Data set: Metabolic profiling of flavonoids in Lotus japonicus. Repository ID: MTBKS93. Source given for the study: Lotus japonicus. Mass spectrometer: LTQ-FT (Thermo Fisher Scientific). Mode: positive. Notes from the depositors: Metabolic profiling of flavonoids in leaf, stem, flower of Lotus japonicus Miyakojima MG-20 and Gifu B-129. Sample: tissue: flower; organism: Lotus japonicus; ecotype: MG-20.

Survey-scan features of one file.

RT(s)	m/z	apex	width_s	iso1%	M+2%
2454	692.6332	6.2e4	17	-	-
2454	961.1172	3.3e4	18	70	-
2455	225.0555	3.8e4	8	-	-
2455	1141.2352	3.4e4	13	-	-
2456	207.1615	8.3e4	3	-	-
2456	1365.2854	2.8e4	11	-	-
2456	266.2324	2.5e4	4	-	-
2456	815.9913	1.9e4	18	-	-
2457	378.0350	6.8e4	12	-	-
2457	1140.7331	5.2e4	14	-	-
2457	917.1849	4.2e4	14	-	-
2457	249.2059	3.6e4	13	16	-
2457	449.1177	3.6e4	15	23	-
2458	815.0684	3.5e4	3	-	-
2458	1109.4794	2.4e4	2	-	-
2458	303.0497	1.0e5	7	18	-
2458	376.0380	7.1e4	16	-	-
2458	952.1306	4.1e4	16	37	-
2458	459.5958	2.0e4	17	-	-
2459	595.1656	1.0e5	10	25	-
2459	916.1816	7.8e4	14	104	-
2459	471.0896	7.4e4	20	31	-
2459	816.9847	5.5e4	17	-	-
2459	225.0556	4.8e4	3	-	-
2459	1140.2314	4.1e4	13	-	-
2459	960.1249	3.2e4	17	-	-
2459	1364.2813	2.2e4	13	136	-
2460	693.1347	3.1e4	16	-	-
2460	304.0531	1.7e4	7	-	-
2461	1398.2171	2.4e4	4	125	-
2461	667.2972	3.4e4	11	-	-
2461	963.1176	2.8e4	16	-	-
2461	266.2324	2.7e4	8	-	-
2461	897.2083	2.3e4	13	-	-
2461	692.1179	8.4e4	3	-	-
2461	810.3948	6.7e4	4	-	-
2461	379.0399	4.3e4	3	-	-
2462	951.1273	7.3e4	17	-	-
2462	917.6865	2.0e4	16	-	-
2463	959.1216	5.9e4	17	-	-
